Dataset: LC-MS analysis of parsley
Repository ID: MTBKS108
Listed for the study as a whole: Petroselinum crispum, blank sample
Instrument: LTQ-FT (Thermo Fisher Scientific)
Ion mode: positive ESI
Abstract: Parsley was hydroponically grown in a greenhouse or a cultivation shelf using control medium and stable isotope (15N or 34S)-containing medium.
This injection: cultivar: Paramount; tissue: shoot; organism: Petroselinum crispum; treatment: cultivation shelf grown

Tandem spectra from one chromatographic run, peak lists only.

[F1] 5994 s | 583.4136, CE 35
[mz:167.0862 int:101 | mz:209.1425 int:86 | mz:227.1425 int:75 | mz:233.1549 int:133 | mz:259.2614 int:69 | mz:273.2282 int:95 | mz:287.2075 int:68 | mz:315.2586 int:69 | mz:345.4244 int:75 | mz:351.3785 int:111 | mz:363.3117 int:163 | mz:364.2366 int:62 | mz:375.3572 int:118 | mz:377.2979 int:399 | mz:378.3038 int:130 | mz:387.4158 int:61 | mz:395.2206 int:146 | mz:429.4163 int:108 | mz:430.4745 int:85 | mz:491.4858 int:540 | mz:492.4560 int:158 | mz:504.3327 int:62 | mz:509.4807 int:97 | mz:547.4405 int:117 | mz:553.4017 int:68 | mz:565.4299 int:999 | mz:566.4365 int:515 | mz:567.3966 int:63]

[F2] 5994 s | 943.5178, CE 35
[mz:455.4598 int:129 | mz:511.3537 int:149 | mz:615.5836 int:137 | mz:779.5775 int:999]

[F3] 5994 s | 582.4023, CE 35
[mz:221.1751 int:85 | mz:261.2612 int:90 | mz:273.2350 int:68 | mz:287.2491 int:73 | mz:325.2879 int:80 | mz:335.3342 int:114 | mz:337.3984 int:65 | mz:357.3165 int:68 | mz:373.3794 int:70 | mz:395.3321 int:166 | mz:413.4023 int:343 | mz:414.4391 int:94 | mz:417.3433 int:101 | mz:421.2470 int:74 | mz:481.5408 int:129 | mz:489.3505 int:98 | mz:490.5610 int:225 | mz:501.1804 int:64 | mz:507.4271 int:87 | mz:521.4724 int:89 | mz:522.5049 int:82 | mz:523.4488 int:213 | mz:537.5428 int:71 | mz:539.4725 int:171 | mz:545.5773 int:126 | mz:563.4905 int:999 | mz:564.6005 int:494 | mz:567.5770 int:66]

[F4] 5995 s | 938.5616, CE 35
[mz:471.3156 int:46 | mz:576.4333 int:32 | mz:722.2621 int:56 | mz:739.6158 int:33 | mz:740.5322 int:103 | mz:868.7700 int:40 | mz:886.6115 int:91 | mz:904.3451 int:999 | mz:905.4439 int:30]

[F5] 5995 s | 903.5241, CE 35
[mz:419.4403 int:107 | mz:453.2893 int:310 | mz:471.3634 int:999 | mz:496.4467 int:392 | mz:497.5215 int:155 | mz:539.3131 int:66 | mz:547.7055 int:68 | mz:557.4443 int:215 | mz:574.9210 int:105 | mz:575.5399 int:852 | mz:577.5248 int:63 | mz:625.6718 int:118 | mz:675.2509 int:62 | mz:676.9186 int:101 | mz:693.7173 int:68 | mz:703.5987 int:147 | mz:731.5779 int:81 | mz:739.4234 int:235 | mz:740.6215 int:68 | mz:777.9057 int:83 | mz:788.6375 int:84 | mz:824.7554 int:63 | mz:839.6183 int:66 | mz:840.8166 int:72 | mz:842.5612 int:67 | mz:867.4124 int:260 | mz:884.6635 int:405 | mz:885.5734 int:531]

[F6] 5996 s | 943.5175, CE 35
[mz:455.4128 int:127 | mz:511.4216 int:116 | mz:615.6360 int:148 | mz:779.5719 int:999]

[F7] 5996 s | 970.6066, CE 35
[mz:545.5078 int:142 | mz:595.0042 int:238 | mz:637.4557 int:154 | mz:640.3317 int:162 | mz:659.5129 int:378 | mz:662.5325 int:290 | mz:669.5588 int:158 | mz:683.5734 int:144 | mz:686.2859 int:173 | mz:692.4061 int:148 | mz:732.1886 int:181 | mz:762.6152 int:158 | mz:805.7064 int:366 | mz:806.4690 int:599 | mz:807.0709 int:596 | mz:835.9001 int:417 | mz:837.8243 int:234 | mz:845.7098 int:399 | mz:896.1188 int:509 | mz:896.9247 int:158 | mz:900.2230 int:209 | mz:909.7230 int:256 | mz:911.8035 int:211 | mz:914.7852 int:183 | mz:934.6073 int:166 | mz:935.5843 int:151 | mz:951.8101 int:999 | mz:952.9851 int:426]

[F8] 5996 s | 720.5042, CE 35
[mz:232.9566 int:151 | mz:264.1910 int:163 | mz:316.3865 int:130 | mz:350.3063 int:127 | mz:367.4501 int:245 | mz:371.3944 int:201 | mz:390.0324 int:125 | mz:407.9256 int:191 | mz:426.3303 int:267 | mz:454.4755 int:209 | mz:475.4543 int:142 | mz:491.8406 int:337 | mz:502.3513 int:211 | mz:525.1482 int:186 | mz:585.1584 int:127 | mz:620.5866 int:290 | mz:637.2928 int:131 | mz:660.8375 int:210 | mz:661.4726 int:593 | mz:663.5195 int:376 | mz:674.5580 int:305 | mz:677.9398 int:154 | mz:681.4243 int:164 | mz:684.0747 int:166 | mz:693.3498 int:129 | mz:701.8688 int:999 | mz:702.6490 int:653 | mz:703.7465 int:322]

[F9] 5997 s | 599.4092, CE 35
[mz:209.0854 int:130 | mz:221.1678 int:115 | mz:223.2457 int:105 | mz:233.2106 int:140 | mz:247.1679 int:94 | mz:248.9998 int:103 | mz:275.1605 int:108 | mz:285.2779 int:88 | mz:291.0018 int:87 | mz:299.2815 int:126 | mz:365.3110 int:112 | mz:373.3643 int:118 | mz:375.1469 int:88 | mz:377.2793 int:256 | mz:379.4067 int:84 | mz:383.1981 int:105 | mz:391.2492 int:99 | mz:413.3596 int:101 | mz:417.5002 int:115 | mz:431.2716 int:270 | mz:459.3978 int:134 | mz:499.5451 int:126 | mz:507.3975 int:144 | mz:523.5114 int:86 | mz:541.4174 int:260 | mz:557.4883 int:102 | mz:563.6258 int:245 | mz:581.4072 int:999]

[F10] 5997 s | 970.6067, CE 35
[mz:549.5417 int:217 | mz:593.1896 int:381 | mz:598.3415 int:233 | mz:610.4820 int:218 | mz:644.7592 int:225 | mz:659.8057 int:617 | mz:660.6789 int:328 | mz:674.8058 int:345 | mz:687.6713 int:463 | mz:732.6403 int:214 | mz:752.8738 int:266 | mz:782.4986 int:291 | mz:805.8521 int:871 | mz:806.6805 int:716 | mz:812.6590 int:205 | mz:818.2953 int:225 | mz:822.7338 int:286 | mz:853.8481 int:384 | mz:884.6749 int:258 | mz:896.0058 int:437 | mz:910.4430 int:281 | mz:912.8542 int:253 | mz:923.5581 int:653 | mz:924.2941 int:228 | mz:925.5242 int:457 | mz:934.6369 int:746 | mz:951.5862 int:999 | mz:952.5729 int:465]

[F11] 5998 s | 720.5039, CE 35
[mz:215.1958 int:151 | mz:245.2877 int:122 | mz:392.2720 int:122 | mz:426.0716 int:197 | mz:428.1232 int:146 | mz:437.2252 int:119 | mz:448.3214 int:139 | mz:474.3605 int:119 | mz:477.4222 int:118 | mz:479.4041 int:126 | mz:494.5958 int:144 | mz:520.5518 int:191 | mz:558.7897 int:183 | mz:571.4910 int:115 | mz:579.5286 int:116 | mz:589.6663 int:131 | mz:596.0622 int:183 | mz:606.4751 int:220 | mz:620.7743 int:370 | mz:630.4731 int:264 | mz:661.3840 int:289 | mz:676.4843 int:240 | mz:677.7813 int:116 | mz:684.6077 int:445 | mz:692.6299 int:267 | mz:701.2997 int:601 | mz:702.5415 int:999 | mz:703.1934 int:206]

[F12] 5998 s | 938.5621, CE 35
[mz:576.5632 int:31 | mz:722.7921 int:30 | mz:739.4359 int:48 | mz:740.4620 int:189 | mz:886.4072 int:152 | mz:903.6977 int:89 | mz:904.4371 int:999]

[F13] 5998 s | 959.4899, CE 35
[mz:470.9313 int:45 | mz:472.0048 int:41 | mz:527.3945 int:114 | mz:528.4060 int:94 | mz:795.6188 int:140 | mz:796.5345 int:999 | mz:797.5246 int:390 | mz:942.6105 int:32 | mz:943.3171 int:39]

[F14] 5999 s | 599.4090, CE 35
[mz:209.1517 int:125 | mz:221.1053 int:100 | mz:223.1155 int:79 | mz:233.1854 int:106 | mz:235.1975 int:77 | mz:247.2868 int:85 | mz:259.1180 int:78 | mz:277.2138 int:72 | mz:287.2841 int:90 | mz:299.3077 int:101 | mz:339.3561 int:75 | mz:361.2556 int:69 | mz:365.4198 int:132 | mz:373.1630 int:76 | mz:377.3445 int:203 | mz:379.3403 int:90 | mz:383.4456 int:90 | mz:391.2670 int:69 | mz:399.1997 int:67 | mz:413.3828 int:74 | mz:417.3562 int:110 | mz:431.3679 int:208 | mz:459.3740 int:163 | mz:507.4879 int:185 | mz:523.3768 int:98 | mz:541.5460 int:190 | mz:563.5439 int:230 | mz:581.4756 int:999]

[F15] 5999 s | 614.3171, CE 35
[mz:269.1090 int:70 | mz:299.2646 int:93 | mz:331.3398 int:68 | mz:357.2054 int:104 | mz:357.9380 int:120 | mz:405.4823 int:78 | mz:412.4793 int:62 | mz:433.2568 int:78 | mz:441.3002 int:114 | mz:445.2786 int:74 | mz:449.3243 int:88 | mz:463.3770 int:74 | mz:473.3312 int:80 | mz:493.4647 int:94 | mz:503.3210 int:91 | mz:521.5439 int:160 | mz:539.4603 int:114 | mz:541.5939 int:65 | mz:555.1286 int:226 | mz:556.5825 int:86 | mz:567.4919 int:199 | mz:568.4973 int:68 | mz:578.8561 int:97 | mz:581.1542 int:64 | mz:585.5236 int:70 | mz:595.5153 int:999 | mz:596.6387 int:419 | mz:597.4297 int:172]

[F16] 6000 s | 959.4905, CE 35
[mz:471.3773 int:53 | mz:472.4129 int:39 | mz:527.2523 int:64 | mz:528.2322 int:85 | mz:682.4656 int:38 | mz:795.4762 int:156 | mz:796.5280 int:999 | mz:797.4834 int:335 | mz:799.1333 int:31 | mz:826.4275 int:33 | mz:942.3542 int:44 | mz:943.4949 int:108]

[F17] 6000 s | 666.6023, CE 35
[mz:311.3370 int:202 | mz:337.1469 int:120 | mz:356.7573 int:69 | mz:362.9042 int:84 | mz:371.1887 int:85 | mz:397.3381 int:69 | mz:409.4436 int:119 | mz:414.3226 int:128 | mz:455.9324 int:82 | mz:481.3898 int:100 | mz:495.2958 int:104 | mz:509.4781 int:200 | mz:511.0760 int:71 | mz:533.3538 int:108 | mz:569.4686 int:168 | mz:580.3992 int:135 | mz:583.6974 int:75 | mz:589.6163 int:72 | mz:607.8334 int:127 | mz:609.2396 int:355 | mz:621.5838 int:219 | mz:623.2885 int:157 | mz:626.4337 int:168 | mz:631.6366 int:163 | mz:638.8072 int:82 | mz:648.8870 int:350 | mz:649.5351 int:999 | mz:650.7727 int:149]

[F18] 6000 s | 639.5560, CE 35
[mz:369.3073 int:61 | mz:371.3010 int:76 | mz:388.7606 int:36 | mz:406.9182 int:56 | mz:457.3317 int:68 | mz:475.4175 int:45 | mz:489.4116 int:45 | mz:515.4646 int:66 | mz:523.5394 int:39 | mz:529.4139 int:38 | mz:532.1478 int:35 | mz:533.5405 int:147 | mz:547.4663 int:231 | mz:563.4411 int:379 | mz:579.4661 int:176 | mz:581.4448 int:999 | mz:597.3727 int:184 | mz:603.4454 int:86 | mz:607.3152 int:93 | mz:611.5515 int:160 | mz:621.4424 int:956 | mz:622.4664 int:37]

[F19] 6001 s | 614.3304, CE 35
[mz:259.3064 int:65 | mz:284.2490 int:46 | mz:289.3103 int:51 | mz:315.2621 int:66 | mz:356.1281 int:61 | mz:357.1514 int:110 | mz:358.2286 int:95 | mz:367.2573 int:67 | mz:373.1913 int:53 | mz:377.3009 int:72 | mz:405.4467 int:62 | mz:449.2438 int:79 | mz:463.4058 int:100 | mz:510.6583 int:44 | mz:521.5376 int:184 | mz:525.5497 int:51 | mz:533.4952 int:47 | mz:539.4332 int:112 | mz:553.4417 int:44 | mz:555.4205 int:90 | mz:567.4224 int:145 | mz:568.4948 int:66 | mz:569.5822 int:73 | mz:577.5851 int:80 | mz:578.4670 int:68 | mz:581.4373 int:44 | mz:595.4708 int:999 | mz:596.6265 int:339]

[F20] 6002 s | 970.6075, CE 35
[mz:348.6866 int:389 | mz:373.1903 int:246 | mz:395.1445 int:164 | mz:447.3232 int:447 | mz:517.4492 int:230 | mz:565.8792 int:185 | mz:654.5510 int:182 | mz:659.3732 int:287 | mz:681.4752 int:186 | mz:715.4223 int:460 | mz:751.5406 int:162 | mz:807.7697 int:999 | mz:845.6048 int:186 | mz:851.9119 int:180 | mz:867.6564 int:187 | mz:870.4479 int:245 | mz:886.5970 int:480 | mz:887.7309 int:169 | mz:897.2554 int:181 | mz:906.8182 int:333 | mz:911.6487 int:469 | mz:913.8764 int:247 | mz:925.3201 int:249 | mz:927.6111 int:245 | mz:943.5566 int:314 | mz:952.4002 int:549 | mz:953.4014 int:851 | mz:954.1717 int:327]

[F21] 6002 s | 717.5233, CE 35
[mz:263.1097 int:86 | mz:287.1487 int:84 | mz:317.2822 int:99 | mz:451.3697 int:85 | mz:473.1440 int:112 | mz:493.4504 int:125 | mz:494.4094 int:124 | mz:538.4677 int:137 | mz:545.7410 int:105 | mz:546.5189 int:172 | mz:549.5552 int:176 | mz:559.1934 int:147 | mz:578.4791 int:206 | mz:583.4500 int:847 | mz:584.7910 int:97 | mz:591.8773 int:97 | mz:618.5582 int:150 | mz:624.4401 int:133 | mz:630.8232 int:134 | mz:636.4537 int:142 | mz:657.6204 int:266 | mz:658.8770 int:239 | mz:671.5480 int:112 | mz:682.4136 int:148 | mz:686.6976 int:173 | mz:699.6693 int:999 | mz:700.6239 int:644 | mz:701.6719 int:192]

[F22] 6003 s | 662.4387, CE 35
[mz:286.3186 int:125 | mz:332.2194 int:125 | mz:337.4004 int:256 | mz:384.4633 int:115 | mz:409.2137 int:198 | mz:415.5099 int:137 | mz:459.2540 int:134 | mz:479.6785 int:165 | mz:481.5679 int:136 | mz:496.9011 int:131 | mz:521.4837 int:999 | mz:548.5175 int:146 | mz:550.5016 int:138 | mz:558.4747 int:258 | mz:560.4771 int:114 | mz:574.2789 int:189 | mz:580.6304 int:186 | mz:589.3897 int:260 | mz:590.6395 int:125 | mz:599.8074 int:281 | mz:601.6902 int:263 | mz:603.5419 int:518 | mz:615.6175 int:152 | mz:617.6961 int:326 | mz:630.3880 int:212 | mz:634.0211 int:115 | mz:643.5037 int:679 | mz:644.5090 int:423]

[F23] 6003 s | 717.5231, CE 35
[mz:221.1600 int:92 | mz:343.3085 int:170 | mz:348.9912 int:122 | mz:351.3100 int:118 | mz:397.3650 int:95 | mz:405.3036 int:110 | mz:421.2925 int:129 | mz:435.2497 int:169 | mz:465.0722 int:167 | mz:473.7686 int:91 | mz:477.6942 int:144 | mz:491.5336 int:380 | mz:499.6517 int:104 | mz:523.2304 int:111 | mz:545.4203 int:206 | mz:549.3471 int:169 | mz:551.4152 int:131 | mz:562.7649 int:97 | mz:577.6324 int:135 | mz:583.4281 int:584 | mz:584.4002 int:93 | mz:623.8465 int:126 | mz:659.4357 int:100 | mz:672.7145 int:108 | mz:686.3271 int:128 | mz:699.5029 int:999 | mz:700.4664 int:320 | mz:701.7986 int:358]

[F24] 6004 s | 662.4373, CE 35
[mz:319.2874 int:77 | mz:331.0529 int:143 | mz:337.0237 int:153 | mz:349.3910 int:103 | mz:351.4349 int:85 | mz:393.4421 int:200 | mz:394.3812 int:107 | mz:398.3726 int:178 | mz:459.9324 int:167 | mz:472.5693 int:210 | mz:494.3992 int:90 | mz:497.9367 int:141 | mz:521.5728 int:616 | mz:549.6299 int:341 | mz:565.6016 int:281 | mz:570.7346 int:133 | mz:600.1821 int:149 | mz:602.4694 int:145 | mz:603.5170 int:271 | mz:605.5633 int:119 | mz:613.4628 int:218 | mz:616.5237 int:155 | mz:620.9789 int:211 | mz:625.5491 int:258 | mz:635.5203 int:133 | mz:643.6389 int:999 | mz:644.6838 int:941 | mz:645.5450 int:143]

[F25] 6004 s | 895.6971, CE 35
[mz:287.3486 int:135 | mz:290.3169 int:134 | mz:357.1388 int:150 | mz:359.2183 int:146 | mz:484.1943 int:149 | mz:565.0889 int:545 | mz:575.3638 int:213 | mz:585.5255 int:233 | mz:623.5613 int:144 | mz:689.6458 int:391 | mz:692.9868 int:152 | mz:713.4902 int:145 | mz:723.0588 int:165 | mz:727.7100 int:180 | mz:767.5581 int:145 | mz:769.3069 int:140 | mz:802.3295 int:398 | mz:803.0914 int:186 | mz:821.6071 int:156 | mz:835.5686 int:518 | mz:836.9036 int:244 | mz:849.7233 int:263 | mz:851.6951 int:251 | mz:860.1583 int:203 | mz:867.7616 int:191 | mz:876.9070 int:422 | mz:877.6341 int:999 | mz:878.5380 int:331]

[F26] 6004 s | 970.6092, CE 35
[mz:351.1130 int:268 | mz:464.1176 int:183 | mz:499.2242 int:209 | mz:549.9086 int:279 | mz:587.3944 int:200 | mz:626.2922 int:153 | mz:672.5408 int:288 | mz:681.5208 int:306 | mz:715.6638 int:155 | mz:733.2875 int:277 | mz:789.7088 int:324 | mz:806.3802 int:204 | mz:807.4734 int:789 | mz:809.1254 int:180 | mz:821.6013 int:180 | mz:842.8345 int:188 | mz:867.5434 int:203 | mz:869.5331 int:226 | mz:883.9098 int:267 | mz:885.8947 int:182 | mz:911.6111 int:282 | mz:913.8868 int:205 | mz:924.9045 int:230 | mz:927.5253 int:296 | mz:935.7972 int:197 | mz:938.5450 int:336 | mz:952.5433 int:677 | mz:953.5398 int:999]

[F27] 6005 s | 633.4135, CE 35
[mz:363.0349 int:180 | mz:393.4637 int:104 | mz:395.7249 int:80 | mz:406.3697 int:99 | mz:412.3653 int:101 | mz:421.3289 int:98 | mz:451.4226 int:125 | mz:465.6876 int:72 | mz:485.0458 int:107 | mz:486.5723 int:78 | mz:487.5458 int:69 | mz:499.3951 int:86 | mz:533.2564 int:82 | mz:534.4778 int:99 | mz:540.7217 int:90 | mz:545.5863 int:223 | mz:573.5297 int:194 | mz:574.4164 int:142 | mz:575.4426 int:299 | mz:576.5407 int:85 | mz:587.4992 int:272 | mz:596.4477 int:87 | mz:597.5790 int:90 | mz:601.1697 int:92 | mz:604.4185 int:88 | mz:614.4502 int:999 | mz:615.3326 int:703 | mz:616.0636 int:121]

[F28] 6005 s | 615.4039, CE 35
[mz:221.0836 int:62 | mz:250.8694 int:51 | mz:262.1057 int:44 | mz:299.2109 int:44 | mz:323.2413 int:36 | mz:330.9820 int:57 | mz:364.2438 int:60 | mz:365.3210 int:40 | mz:375.2482 int:35 | mz:378.2479 int:49 | mz:429.5219 int:76 | mz:430.4392 int:112 | mz:431.2550 int:49 | mz:443.4529 int:55 | mz:445.4789 int:47 | mz:498.5291 int:38 | mz:513.0167 int:40 | mz:523.4348 int:38 | mz:524.3736 int:48 | mz:525.4922 int:54 | mz:529.6198 int:42 | mz:557.4600 int:70 | mz:558.4561 int:243 | mz:559.4670 int:48 | mz:580.4971 int:37 | mz:581.4956 int:44 | mz:598.4485 int:999 | mz:599.4930 int:281]

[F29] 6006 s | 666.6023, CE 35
[mz:265.1842 int:44 | mz:277.2009 int:41 | mz:311.0603 int:31 | mz:324.3052 int:174 | mz:340.7706 int:30 | mz:368.1868 int:54 | mz:389.3126 int:31 | mz:398.7205 int:76 | mz:450.4147 int:32 | mz:464.4465 int:39 | mz:472.3237 int:39 | mz:488.5146 int:32 | mz:495.0079 int:33 | mz:509.7390 int:49 | mz:520.7827 int:35 | mz:531.4744 int:37 | mz:568.6205 int:53 | mz:581.4988 int:40 | mz:597.4999 int:79 | mz:606.7670 int:79 | mz:607.6193 int:150 | mz:608.6754 int:61 | mz:631.0538 int:44 | mz:648.5468 int:999 | mz:649.6692 int:106 | mz:651.0100 int:40]

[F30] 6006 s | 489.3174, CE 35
[mz:265.1264 int:51 | mz:271.2623 int:94 | mz:287.2490 int:64 | mz:296.7617 int:60 | mz:307.1668 int:88 | mz:317.0293 int:94 | mz:323.0956 int:59 | mz:325.2614 int:165 | mz:357.3290 int:60 | mz:377.1526 int:70 | mz:387.1367 int:87 | mz:389.2457 int:96 | mz:391.2605 int:65 | mz:396.9292 int:122 | mz:397.8059 int:68 | mz:401.1770 int:999 | mz:407.2946 int:124 | mz:415.2711 int:80 | mz:418.3009 int:64 | mz:429.3599 int:100 | mz:431.4151 int:148 | mz:433.2763 int:70 | mz:441.3152 int:51 | mz:443.3976 int:85 | mz:444.4414 int:54 | mz:446.9779 int:139 | mz:453.3364 int:55 | mz:471.4589 int:831]

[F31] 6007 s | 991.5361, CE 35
[mz:530.3543 int:95 | mz:531.5452 int:94 | mz:549.9752 int:105 | mz:565.4383 int:134 | mz:625.4819 int:127 | mz:663.3291 int:213 | mz:681.4625 int:235 | mz:682.7318 int:286 | mz:683.6603 int:142 | mz:697.4208 int:854 | mz:711.5989 int:105 | mz:713.0383 int:781 | mz:713.6783 int:828 | mz:722.2305 int:105 | mz:737.5642 int:119 | mz:750.3221 int:165 | mz:827.7839 int:126 | mz:829.6213 int:217 | mz:834.4237 int:126 | mz:846.8126 int:158 | mz:850.5205 int:105 | mz:851.8510 int:102 | mz:874.9996 int:113 | mz:891.9696 int:161 | mz:921.2600 int:138 | mz:946.0710 int:107 | mz:972.6923 int:999 | mz:973.7402 int:514]

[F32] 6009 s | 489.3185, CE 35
[mz:146.9169 int:77 | mz:188.9991 int:77 | mz:251.2418 int:90 | mz:263.1889 int:79 | mz:271.1508 int:80 | mz:295.1046 int:60 | mz:297.2114 int:55 | mz:307.1838 int:77 | mz:313.1883 int:92 | mz:323.0807 int:137 | mz:337.1408 int:68 | mz:355.2522 int:404 | mz:357.3543 int:67 | mz:367.2584 int:55 | mz:388.6984 int:88 | mz:401.0466 int:693 | mz:415.3161 int:119 | mz:429.3381 int:239 | mz:431.5080 int:89 | mz:438.9732 int:70 | mz:443.2080 int:140 | mz:453.0892 int:249 | mz:456.9891 int:77 | mz:457.9029 int:103 | mz:461.6503 int:146 | mz:470.4200 int:383 | mz:471.4117 int:999 | mz:472.4213 int:74]

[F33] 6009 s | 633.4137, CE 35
[mz:331.3595 int:68 | mz:342.1793 int:75 | mz:368.3907 int:71 | mz:379.3746 int:93 | mz:395.3112 int:130 | mz:412.1191 int:85 | mz:427.2836 int:151 | mz:489.5284 int:108 | mz:503.2606 int:93 | mz:506.4257 int:95 | mz:519.6877 int:71 | mz:530.9463 int:99 | mz:546.2873 int:91 | mz:560.4603 int:68 | mz:571.5007 int:187 | mz:572.5411 int:61 | mz:573.5595 int:231 | mz:575.6995 int:478 | mz:583.8849 int:84 | mz:586.8206 int:76 | mz:588.9631 int:135 | mz:589.5656 int:127 | mz:591.6505 int:63 | mz:596.6666 int:155 | mz:597.4558 int:118 | mz:614.7411 int:725 | mz:615.5937 int:999 | mz:616.7410 int:81]

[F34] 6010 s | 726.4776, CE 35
[mz:561.5034 int:999 | mz:562.5515 int:461 | mz:563.9670 int:32 | mz:572.4698 int:43 | mz:613.3605 int:40 | mz:707.6225 int:53 | mz:708.6157 int:50]

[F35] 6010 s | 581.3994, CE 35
[mz:271.2510 int:104 | mz:298.7795 int:171 | mz:323.4016 int:105 | mz:345.0883 int:154 | mz:393.0992 int:105 | mz:407.2358 int:124 | mz:409.4114 int:155 | mz:410.4152 int:194 | mz:417.3146 int:155 | mz:426.3209 int:117 | mz:467.3051 int:135 | mz:489.5006 int:156 | mz:491.1328 int:101 | mz:497.3138 int:180 | mz:507.1956 int:120 | mz:521.1745 int:140 | mz:523.4389 int:209 | mz:525.4576 int:170 | mz:531.4536 int:107 | mz:534.6043 int:205 | mz:536.6042 int:180 | mz:537.5215 int:262 | mz:539.4405 int:237 | mz:544.7397 int:153 | mz:551.3768 int:140 | mz:553.1182 int:110 | mz:562.6468 int:999 | mz:563.5159 int:616]

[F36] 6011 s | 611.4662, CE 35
[mz:221.1799 int:79 | mz:266.9531 int:198 | mz:268.1611 int:121 | mz:282.2358 int:70 | mz:291.1727 int:77 | mz:337.2018 int:67 | mz:355.0595 int:670 | mz:356.1876 int:999 | mz:381.4289 int:91 | mz:423.3362 int:71 | mz:439.4243 int:78 | mz:447.4668 int:185 | mz:455.5045 int:67 | mz:477.2201 int:121 | mz:501.5270 int:133 | mz:519.5090 int:520 | mz:532.3874 int:163 | mz:537.4847 int:343 | mz:549.4899 int:96 | mz:550.4658 int:677 | mz:551.4527 int:441 | mz:553.5037 int:100 | mz:557.6577 int:93 | mz:565.4747 int:189 | mz:567.5741 int:97 | mz:575.6535 int:108 | mz:592.4570 int:310 | mz:593.5311 int:980]

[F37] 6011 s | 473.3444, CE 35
[mz:147.0317 int:54 | mz:149.1055 int:56 | mz:251.1454 int:81 | mz:267.2477 int:79 | mz:269.0349 int:88 | mz:271.2744 int:58 | mz:285.1546 int:59 | mz:311.1743 int:56 | mz:325.3223 int:56 | mz:327.3156 int:100 | mz:339.3181 int:73 | mz:373.2300 int:59 | mz:375.3429 int:83 | mz:381.2841 int:55 | mz:389.2994 int:95 | mz:399.3452 int:111 | mz:415.4354 int:107 | mz:417.3982 int:61 | mz:423.2545 int:84 | mz:424.2025 int:66 | mz:427.3347 int:100 | mz:429.3693 int:111 | mz:430.4452 int:64 | mz:437.2658 int:104 | mz:445.3799 int:114 | mz:455.3638 int:999 | mz:456.4269 int:71 | mz:457.3833 int:60]

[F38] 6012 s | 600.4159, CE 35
[mz:209.2222 int:240 | mz:211.1869 int:170 | mz:219.1962 int:149 | mz:221.1930 int:208 | mz:223.2238 int:205 | mz:233.2551 int:170 | mz:234.2418 int:273 | mz:271.3295 int:137 | mz:273.2254 int:133 | mz:285.2264 int:147 | mz:299.1959 int:123 | mz:311.2642 int:152 | mz:362.4479 int:165 | mz:363.3452 int:322 | mz:365.4484 int:161 | mz:377.3079 int:136 | mz:379.3434 int:171 | mz:391.4272 int:142 | mz:417.3651 int:180 | mz:431.3904 int:190 | mz:507.3613 int:238 | mz:541.5949 int:189 | mz:557.4039 int:381 | mz:563.6237 int:179 | mz:564.5115 int:123 | mz:581.4356 int:999 | mz:582.5172 int:607 | mz:585.5583 int:248]

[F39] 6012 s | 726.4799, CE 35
[mz:561.5575 int:999 | mz:562.6021 int:625 | mz:594.7535 int:32 | mz:627.3989 int:41 | mz:666.7922 int:43 | mz:669.5718 int:43 | mz:670.8286 int:36 | mz:695.5119 int:42 | mz:707.5966 int:64 | mz:708.3719 int:115 | mz:710.7321 int:89]

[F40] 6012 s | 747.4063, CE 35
[mz:270.9835 int:156 | mz:351.2479 int:144 | mz:401.2739 int:235 | mz:415.6761 int:169 | mz:421.2363 int:234 | mz:459.4230 int:202 | mz:469.3229 int:318 | mz:493.3335 int:280 | mz:501.5266 int:171 | mz:520.7020 int:130 | mz:535.3945 int:419 | mz:547.4403 int:999 | mz:561.1611 int:364 | mz:561.9114 int:230 | mz:575.5726 int:285 | mz:585.5564 int:164 | mz:601.7151 int:127 | mz:642.9194 int:165 | mz:657.3125 int:170 | mz:663.2183 int:136 | mz:671.3323 int:206 | mz:687.4214 int:258 | mz:689.7790 int:130 | mz:703.3092 int:127 | mz:710.6265 int:201 | mz:728.7913 int:659 | mz:729.6943 int:609 | mz:730.8265 int:152]

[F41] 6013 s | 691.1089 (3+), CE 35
[mz:246.7865 int:111 | mz:270.4680 int:123 | mz:345.5649 int:92 | mz:346.3943 int:149 | mz:383.3884 int:161 | mz:392.4498 int:118 | mz:405.0319 int:94 | mz:435.3619 int:212 | mz:437.4743 int:203 | mz:451.5200 int:142 | mz:457.0087 int:101 | mz:480.2719 int:156 | mz:537.5519 int:108 | mz:545.6346 int:118 | mz:546.7895 int:123 | mz:600.5480 int:182 | mz:601.6279 int:125 | mz:614.7701 int:92 | mz:615.5671 int:185 | mz:619.5016 int:100 | mz:622.9533 int:274 | mz:629.8041 int:110 | mz:630.5453 int:123 | mz:644.9540 int:221 | mz:645.7890 int:92 | mz:662.7646 int:110 | mz:672.6894 int:999 | mz:673.7390 int:525]

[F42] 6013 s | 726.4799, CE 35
[mz:331.1776 int:146 | mz:365.2836 int:107 | mz:399.1513 int:180 | mz:450.9818 int:95 | mz:509.0325 int:116 | mz:541.2777 int:131 | mz:543.4412 int:94 | mz:544.4920 int:206 | mz:555.4112 int:190 | mz:559.7114 int:119 | mz:561.4688 int:119 | mz:562.6676 int:999 | mz:563.6595 int:529 | mz:569.6855 int:164 | mz:573.5936 int:169 | mz:601.4405 int:562 | mz:610.8464 int:180 | mz:625.3212 int:92 | mz:627.7211 int:102 | mz:641.4089 int:359 | mz:643.7210 int:115 | mz:653.5158 int:134 | mz:656.6083 int:97 | mz:667.6760 int:108 | mz:681.6992 int:106 | mz:683.6240 int:285 | mz:708.7629 int:127 | mz:709.6988 int:596]

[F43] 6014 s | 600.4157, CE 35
[mz:195.0675 int:120 | mz:197.1585 int:141 | mz:201.1190 int:120 | mz:207.1790 int:113 | mz:209.0538 int:224 | mz:219.1546 int:113 | mz:221.1031 int:233 | mz:223.1146 int:247 | mz:225.1747 int:129 | mz:234.1357 int:198 | mz:247.2972 int:117 | mz:273.2529 int:112 | mz:285.2725 int:135 | mz:291.3383 int:113 | mz:299.3303 int:189 | mz:363.3005 int:289 | mz:365.3414 int:130 | mz:377.3436 int:222 | mz:431.3771 int:225 | mz:507.4453 int:334 | mz:508.4867 int:211 | mz:557.4300 int:303 | mz:563.5016 int:153 | mz:567.5325 int:141 | mz:572.2911 int:116 | mz:581.5397 int:999 | mz:582.4858 int:664 | mz:585.4528 int:113]

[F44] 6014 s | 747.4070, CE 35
[mz:265.1901 int:103 | mz:309.2272 int:133 | mz:311.2169 int:123 | mz:353.3030 int:92 | mz:364.9619 int:85 | mz:405.3593 int:86 | mz:438.2537 int:86 | mz:467.5547 int:87 | mz:469.1733 int:128 | mz:484.9293 int:120 | mz:494.8058 int:88 | mz:499.4831 int:86 | mz:535.4007 int:524 | mz:536.7374 int:83 | mz:547.4100 int:999 | mz:554.3556 int:112 | mz:575.8350 int:187 | mz:585.4998 int:107 | mz:612.5798 int:131 | mz:614.5847 int:167 | mz:616.3526 int:153 | mz:685.7375 int:94 | mz:688.7314 int:166 | mz:689.8072 int:120 | mz:701.6370 int:126 | mz:710.6826 int:186 | mz:728.4852 int:256 | mz:729.4505 int:709]

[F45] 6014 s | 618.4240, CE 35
[mz:221.0833 int:108 | mz:225.2594 int:61 | mz:233.1908 int:57 | mz:300.2838 int:93 | mz:305.1129 int:63 | mz:307.1745 int:49 | mz:352.3260 int:100 | mz:363.2733 int:75 | mz:375.1146 int:92 | mz:389.2792 int:47 | mz:390.4360 int:49 | mz:391.2742 int:70 | mz:415.9985 int:75 | mz:431.0237 int:115 | mz:503.3049 int:86 | mz:520.5084 int:52 | mz:524.3782 int:49 | mz:525.5206 int:234 | mz:529.7721 int:56 | mz:542.5888 int:48 | mz:558.8371 int:50 | mz:559.5547 int:198 | mz:560.7548 int:176 | mz:573.5235 int:52 | mz:575.1959 int:70 | mz:599.5473 int:999 | mz:600.6285 int:278 | mz:601.6320 int:78]

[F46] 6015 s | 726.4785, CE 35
[mz:245.1850 int:66 | mz:299.1995 int:78 | mz:415.4328 int:85 | mz:417.4212 int:165 | mz:419.3983 int:74 | mz:435.1076 int:160 | mz:449.4290 int:88 | mz:463.1490 int:103 | mz:526.9299 int:126 | mz:543.6789 int:298 | mz:555.5510 int:221 | mz:561.4255 int:82 | mz:562.5765 int:999 | mz:563.6161 int:604 | mz:564.7224 int:114 | mz:569.6570 int:87 | mz:587.6704 int:66 | mz:601.3895 int:306 | mz:629.3876 int:71 | mz:641.4273 int:74 | mz:667.5107 int:176 | mz:669.6664 int:150 | mz:674.3412 int:104 | mz:681.6776 int:101 | mz:699.3891 int:114 | mz:708.9395 int:185 | mz:709.7422 int:211 | mz:712.8529 int:114]

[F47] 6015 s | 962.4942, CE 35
[mz:455.4739 int:31 | mz:471.2289 int:38 | mz:472.2865 int:72 | mz:473.3990 int:88 | mz:527.3577 int:34 | mz:528.4354 int:142 | mz:529.4482 int:121 | mz:795.3231 int:45 | mz:796.6575 int:298 | mz:797.5416 int:999 | mz:798.6353 int:281 | mz:943.5333 int:203 | mz:944.6290 int:83]

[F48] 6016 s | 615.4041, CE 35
[mz:209.2001 int:31 | mz:221.2254 int:54 | mz:247.2094 int:46 | mz:261.2647 int:50 | mz:285.3061 int:30 | mz:299.2809 int:43 | mz:346.9591 int:39 | mz:363.3811 int:55 | mz:377.4062 int:52 | mz:389.3397 int:46 | mz:391.1665 int:30 | mz:415.3375 int:35 | mz:429.3712 int:146 | mz:464.2181 int:62 | mz:497.3633 int:55 | mz:523.4695 int:73 | mz:539.5164 int:33 | mz:557.5031 int:191 | mz:579.6039 int:40 | mz:596.7620 int:113 | mz:597.4933 int:999 | mz:598.4035 int:36]

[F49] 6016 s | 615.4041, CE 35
[mz:221.1985 int:85 | mz:233.1345 int:38 | mz:247.2858 int:83 | mz:249.0094 int:51 | mz:261.2312 int:90 | mz:273.2219 int:49 | mz:285.2253 int:47 | mz:287.3498 int:40 | mz:329.3974 int:43 | mz:347.3653 int:37 | mz:351.1245 int:42 | mz:363.4081 int:34 | mz:364.3411 int:39 | mz:377.3744 int:62 | mz:389.3582 int:45 | mz:401.3004 int:35 | mz:429.3452 int:261 | mz:430.3674 int:68 | mz:445.4561 int:40 | mz:447.3779 int:46 | mz:497.4142 int:41 | mz:509.3212 int:45 | mz:523.3889 int:68 | mz:539.5109 int:47 | mz:557.4240 int:204 | mz:558.5064 int:103 | mz:597.4584 int:999 | mz:598.4926 int:473]

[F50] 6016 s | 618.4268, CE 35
[mz:189.2358 int:49 | mz:208.2065 int:43 | mz:221.1486 int:85 | mz:236.0285 int:45 | mz:259.0592 int:50 | mz:271.1648 int:49 | mz:280.1924 int:46 | mz:285.2477 int:48 | mz:291.2598 int:51 | mz:349.3746 int:55 | mz:352.3820 int:242 | mz:353.2285 int:51 | mz:373.4097 int:75 | mz:389.1246 int:84 | mz:391.3140 int:61 | mz:431.5131 int:81 | mz:447.3188 int:58 | mz:459.3010 int:47 | mz:525.4360 int:520 | mz:526.5829 int:78 | mz:538.5261 int:58 | mz:558.3962 int:47 | mz:559.4317 int:160 | mz:561.1331 int:58 | mz:581.5074 int:145 | mz:599.4335 int:999 | mz:600.6531 int:308 | mz:603.6465 int:59]

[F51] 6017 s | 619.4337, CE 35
[mz:221.1341 int:166 | mz:351.1880 int:82 | mz:352.3094 int:999 | mz:365.3851 int:193 | mz:378.2250 int:264 | mz:389.4028 int:126 | mz:408.4042 int:77 | mz:432.4870 int:108 | mz:433.3921 int:107 | mz:436.3821 int:76 | mz:472.3939 int:121 | mz:491.0225 int:187 | mz:507.5046 int:95 | mz:509.5206 int:81 | mz:518.3547 int:142 | mz:525.7066 int:112 | mz:526.5253 int:285 | mz:531.8334 int:89 | mz:538.5450 int:377 | mz:559.3943 int:80 | mz:560.3625 int:176 | mz:561.5413 int:132 | mz:573.6435 int:153 | mz:583.5268 int:142 | mz:585.7109 int:84 | mz:600.6284 int:975 | mz:601.5951 int:760 | mz:603.4860 int:300]
